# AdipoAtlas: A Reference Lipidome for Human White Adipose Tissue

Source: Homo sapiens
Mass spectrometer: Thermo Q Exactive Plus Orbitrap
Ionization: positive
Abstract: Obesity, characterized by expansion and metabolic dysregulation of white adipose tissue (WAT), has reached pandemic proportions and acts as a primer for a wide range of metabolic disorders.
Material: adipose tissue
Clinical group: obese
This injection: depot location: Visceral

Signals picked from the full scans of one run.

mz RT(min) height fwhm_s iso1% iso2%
1074.562 6.29 4.4e5 4 - -
823.576 6.29 3.4e5 4 - -
200.947 6.29 2.5e5 11 - -
250.051 6.29 2.4e5 6 - -
763.493 6.29 2.0e5 4 - -
185.959 6.29 2.0e5 7 - -
284.947 6.29 1.9e5 6 - -
282.950 6.30 8.3e5 16 - -
424.777 6.30 3.4e5 3 - -
848.557 6.30 2.8e5 9 - -
280.954 6.31 2.1e6 13 - -
858.599 6.31 2.1e6 10 - -
997.592 6.31 1.6e6 6 - -
832.076 6.31 1.3e6 6 - -
831.068 6.31 1.3e6 5 - -
833.084 6.31 1.1e6 6 - -
860.614 6.31 1.1e6 5 48 -
995.577 6.31 1.0e6 6 - -
247.004 6.31 9.7e5 10 - -
992.557 6.31 9.6e5 6 51 -
838.633 6.31 8.2e5 8 - -
954.577 6.31 7.0e5 6 68 -
281.952 6.31 5.3e5 10 - -
830.061 6.31 5.0e5 4 - -
915.086 6.31 4.5e5 3 - -
845.588 6.31 3.7e5 3 79 -
954.073 6.31 3.3e5 4 - -
913.073 6.31 3.1e5 3 74 -
498.782 6.31 2.8e5 6 - -
186.992 6.32 8.5e5 4 - -
363.955 6.32 4.4e5 9 - -
474.793 6.32 3.2e5 13 - -
285.949 6.32 2.7e5 15 - -
476.769 6.32 2.6e5 7 - -
934.579 6.32 2.6e5 5 - -
941.065 6.32 2.0e5 5 - -
1064.576 6.32 1.9e5 4 - -
198.989 6.32 9.2e5 14 - -
900.570 6.32 8.6e5 4 48 -
509.312 6.32 5.3e5 4 57 -
